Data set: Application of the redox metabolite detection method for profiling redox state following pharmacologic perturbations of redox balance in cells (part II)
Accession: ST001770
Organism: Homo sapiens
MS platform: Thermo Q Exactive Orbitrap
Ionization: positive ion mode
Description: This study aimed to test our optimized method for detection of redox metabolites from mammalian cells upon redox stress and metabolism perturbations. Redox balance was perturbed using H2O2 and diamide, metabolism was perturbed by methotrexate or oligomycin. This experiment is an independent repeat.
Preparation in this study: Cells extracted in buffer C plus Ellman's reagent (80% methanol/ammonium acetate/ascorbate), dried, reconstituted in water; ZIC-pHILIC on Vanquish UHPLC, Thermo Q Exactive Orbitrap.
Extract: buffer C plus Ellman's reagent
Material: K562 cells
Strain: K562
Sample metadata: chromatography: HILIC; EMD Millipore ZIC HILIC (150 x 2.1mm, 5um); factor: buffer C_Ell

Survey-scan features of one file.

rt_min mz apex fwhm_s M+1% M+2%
7.89 128.070 6.2e4 22 - -
7.93 376.026 6.5e5 37 - -
7.93 314.084 5.5e5 15 15 -
7.93 198.097 5.4e5 17 - -
7.93 244.129 4.3e5 15 - -
7.93 85.028 3.5e5 17 - -
7.93 130.086 2.4e5 15 - -
7.93 316.188 1.4e5 15 - -
7.93 172.096 1.1e5 20 - -
7.93 281.029 9.8e4 13 - -
7.93 102.055 9.7e4 15 - -
7.93 230.006 9.6e4 22 - -
7.93 401.114 9.4e4 24 - -
7.93 248.124 8.2e4 26 - -
7.93 246.108 8.0e4 11 - -
7.93 355.233 6.5e4 9 - -
7.93 270.106 6.1e4 13 - -
7.93 160.043 5.9e4 13 - -
7.93 216.066 5.7e4 9 - -
7.93 153.051 5.0e4 9 - -
7.96 149.027 7.7e5 13 - -
7.96 274.092 4.2e5 15 - -
7.96 204.009 2.7e5 13 - -
7.96 405.189 1.6e5 24 - -
7.96 210.017 1.4e5 11 - -
7.96 172.067 9.2e4 13 - -
7.96 471.292 8.5e4 11 - -
7.96 331.208 7.4e4 11 - -
7.96 227.175 7.0e4 22 - -
7.96 154.134 6.7e4 32 - -
7.96 189.123 6.3e4 11 - -
7.96 488.357 5.8e4 28 - -
7.96 84.081 5.1e4 9 - -
7.96 257.074 5.0e4 13 - -
8.00 236.149 2.0e5 17 - -
8.00 181.008 9.4e4 13 - -
8.00 372.065 9.1e4 24 - -
8.00 448.991 7.0e4 9 - -
8.00 243.108 5.5e4 9 - -
8.00 360.362 5.2e4 11 - -
8.04 247.128 7.8e5 17 13 -
8.04 224.113 2.1e5 17 - -
8.04 226.082 1.1e5 30 - -
8.04 188.176 9.1e4 30 - -
8.04 269.111 8.4e4 11 - -
8.04 238.180 6.8e4 9 - -
8.04 526.431 4.6e4 9 - -
8.07 209.003 2.3e5 13 - -
8.07 203.066 1.6e5 17 - -
8.07 377.030 1.0e5 32 - -
8.07 225.048 9.1e4 11 - -
8.07 100.076 8.5e4 15 - -
8.07 261.108 7.1e4 13 - -
8.07 220.133 5.5e4 17 - -
8.07 174.128 4.8e4 9 - -
8.11 279.118 7.9e5 17 14 -
8.11 530.997 4.3e5 9 - -
8.11 207.086 2.0e5 13 - -
8.11 231.145 1.8e5 13 - -
8.11 242.123 1.3e5 11 - -
8.11 270.154 1.3e5 11 - -
8.11 199.169 1.2e5 67 - -
8.11 117.066 1.1e5 9 - -
8.11 185.056 7.0e4 9 - -
8.11 212.084 6.9e4 9 - -
8.11 246.001 5.6e4 22 - -
8.15 344.090 8.7e5 13 17 -
8.15 398.008 2.6e5 41 - -
8.15 203.102 2.4e5 22 - -
8.15 361.208 1.8e5 13 - -
8.15 276.144 1.4e5 13 - -
8.15 213.015 1.4e5 13 - -
8.15 406.131 1.3e5 41 - -
8.15 221.112 1.0e5 11 - -
8.15 532.384 8.8e4 35 - -
8.15 283.139 8.4e4 15 - -
8.15 150.076 7.6e4 24 - -
8.15 353.120 7.3e4 15 - -
8.15 436.341 6.9e4 33 - -
8.15 400.243 5.7e4 13 - -
8.15 560.470 5.5e4 15 - -
8.15 250.188 5.5e4 20 - -
8.15 150.027 5.1e4 13 - -
8.18 269.039 7.2e5 13 - -
8.18 227.102 1.9e5 28 - -
8.18 245.113 1.3e5 28 - -
8.18 565.055 1.3e5 9 - -
8.18 431.384 1.2e5 58 - -
8.18 370.069 1.1e5 22 - -
8.18 448.363 1.1e5 39 - -
8.18 349.090 9.7e4 9 - -
8.18 330.008 9.2e4 37 - -
8.18 160.060 8.9e4 13 - -
8.18 374.062 8.6e4 26 - -
8.18 334.139 8.4e4 11 - -
8.18 154.086 8.2e4 20 - -
8.18 466.174 7.5e4 13 - -
8.18 98.984 6.3e4 15 - -
8.22 259.092 6.7e5 13 - -
8.22 395.132 1.6e5 15 - -
8.22 332.075 1.4e5 15 - -
8.22 203.183 1.1e5 39 - -
8.22 120.056 8.4e4 15 - -
8.22 159.149 8.1e4 22 - -
8.22 664.460 6.1e4 15 - -
8.22 111.092 5.8e4 15 - -
8.22 144.138 5.5e4 17 - -
8.22 181.990 5.1e4 9 - -
8.25 272.999 6.2e5 17 - -
8.25 229.957 5.6e5 17 - -
8.25 262.128 3.5e5 13 - -
8.25 211.947 2.9e5 17 - -
8.25 120.011 2.9e5 15 - -
8.25 90.055 2.7e5 13 - -
8.25 165.996 1.9e5 11 - -
8.25 260.123 1.7e5 24 - -
8.25 254.069 1.7e5 17 - -
8.25 322.998 1.7e5 13 - -
8.25 131.162 1.5e5 67 - -
8.25 183.965 1.2e5 15 - -
8.25 301.978 1.2e5 15 - -
8.25 531.052 1.2e5 9 - -
8.25 185.968 1.0e5 13 - -
8.25 101.107 9.7e4 43 - -
8.25 694.022 7.0e4 11 - -
8.25 274.995 6.1e4 11 - -
8.25 992.944 5.7e4 9 - -
8.29 318.985 7.0e5 15 - -
8.29 319.020 3.5e5 17 - -
8.29 552.075 3.5e5 22 - -
8.29 641.010 3.1e5 13 - -
8.29 70.777 2.9e5 13 - -
8.29 235.092 2.7e5 19 - -
8.29 344.994 2.2e5 15 - -
8.29 70.776 2.0e5 13 - -
8.29 319.030 1.7e5 15 - -
8.29 397.978 1.7e5 19 - -
8.29 696.939 1.3e5 13 - -
8.29 328.011 1.0e5 63 - -
8.29 79.750 9.4e4 15 - -
8.29 674.948 9.3e4 15 - -
8.29 383.217 7.3e4 9 - -
8.29 428.122 7.1e4 11 - -
8.32 106.086 2.6e5 15 - -
8.32 178.122 7.8e4 26 - -
8.32 163.075 7.5e4 41 - -
8.36 339.263 9.4e5 35 19 -
8.36 282.118 8.7e5 15 - -
8.36 322.106 5.9e5 11 - -
8.36 241.129 4.8e5 22 - -
8.36 702.948 3.5e5 24 - -
8.36 264.107 3.2e5 17 - -
8.36 474.255 1.8e5 17 - -
8.36 236.112 1.5e5 15 - -
8.36 510.047 1.4e5 11 - -
8.36 210.089 1.3e5 13 - -
8.36 294.054 1.3e5 65 - -
8.36 259.139 1.2e5 11 - -
8.36 131.118 7.3e4 26 - -
8.40 174.087 1.0e6 15 - -
8.40 228.144 7.7e5 11 - -
8.40 284.196 7.4e5 30 16 -
8.40 190.107 7.1e5 56 - -
8.40 383.399 3.4e5 13 - -
8.40 192.086 2.8e5 13 - -
8.40 346.124 2.7e5 15 - -
8.40 252.144 2.4e5 13 - -
8.40 256.138 2.3e5 9 - -
8.40 521.013 2.1e5 15 - -
8.40 194.117 2.1e5 76 - -
8.40 349.099 2.0e5 17 - -
8.40 129.066 1.9e5 11 - -
8.40 207.097 1.0e5 9 - -
8.40 358.233 9.5e4 22 - -
8.43 146.081 9.9e5 15 - -
8.43 364.062 9.5e5 11 - -
8.43 233.063 8.3e5 15 - -
8.43 165.076 7.9e5 11 - -
8.43 255.118 7.1e5 11 - -
8.43 129.054 5.8e5 11 - -
8.43 238.092 5.5e5 11 - -
8.43 147.065 5.3e5 11 - -
8.43 351.158 4.8e5 13 - -
8.43 286.149 3.9e5 13 - -
8.43 625.738 3.6e5 47 68 -
8.43 202.034 3.0e5 9 - -
8.43 192.065 2.6e5 9 - -
8.43 228.195 2.6e5 76 - -
8.43 200.113 2.4e5 9 - -
8.43 330.058 2.4e5 13 - -
8.43 294.117 2.3e5 13 - -
8.43 167.034 2.3e5 9 - -
8.43 313.175 2.2e5 19 - -
8.43 410.166 1.6e5 13 - -
8.43 221.042 1.5e5 22 - -
8.43 248.112 1.5e5 9 - -
8.43 308.121 1.3e5 11 - -
8.43 172.060 1.1e5 21 - -
8.43 220.133 9.5e4 13 - -
8.43 378.942 9.3e4 15 - -
